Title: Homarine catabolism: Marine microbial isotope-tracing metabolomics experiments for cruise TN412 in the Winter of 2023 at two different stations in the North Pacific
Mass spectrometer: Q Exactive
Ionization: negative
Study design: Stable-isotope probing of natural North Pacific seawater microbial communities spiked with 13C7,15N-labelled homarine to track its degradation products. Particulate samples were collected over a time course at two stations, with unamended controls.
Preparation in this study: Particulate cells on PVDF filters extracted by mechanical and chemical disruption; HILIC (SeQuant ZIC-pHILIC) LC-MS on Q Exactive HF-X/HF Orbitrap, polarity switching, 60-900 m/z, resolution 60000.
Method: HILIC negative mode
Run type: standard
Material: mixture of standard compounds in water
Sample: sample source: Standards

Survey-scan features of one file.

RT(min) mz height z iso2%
4.45 91.029 8.3e4 - -
4.47 206.046 8.4e4 - -
4.47 227.202 5.7e4 - -
4.47 68.013 5.0e4 - -
4.50 162.959 7.4e4 - -
4.50 146.024 5.9e4 - -
4.50 95.975 5.5e4 - -
4.50 251.032 4.2e4 - -
4.52 157.086 4.0e4 - -
4.53 172.957 1.1e5 - -
4.55 61.004 7.0e4 - -
4.56 122.967 7.2e4 - -
4.56 82.960 5.0e4 - -
4.59 61.017 1.7e5 - -
4.61 151.039 5.5e4 - -
4.61 82.029 4.8e4 - -
4.61 154.947 4.5e4 - -
4.62 85.028 1.7e5 - -
4.64 141.000 1.2e5 - -
4.64 272.019 5.3e4 - -
4.65 110.975 3.6e4 - -
4.67 79.956 3.7e4 - -
4.71 82.953 1.6e5 - -
4.73 84.950 7.3e4 - -
4.74 228.070 5.5e4 - -
4.76 132.056 1.4e5 - -
4.76 123.055 6.4e4 - -
4.76 121.051 5.4e4 - -
4.78 250.037 3.1e4 - -
4.78 281.249 3.0e4 - -
4.79 141.000 1.4e5 - -
4.79 100.985 1.0e5 - -
4.82 221.154 5.8e4 - -
4.84 124.040 3.5e4 - -
4.84 96.984 2.7e4 - -
4.85 123.901 3.5e4 - -
4.88 311.169 5.5e4 - -
4.88 283.629 5.3e4 - -
4.90 132.056 8.8e4 - -
4.90 226.993 4.3e4 - -
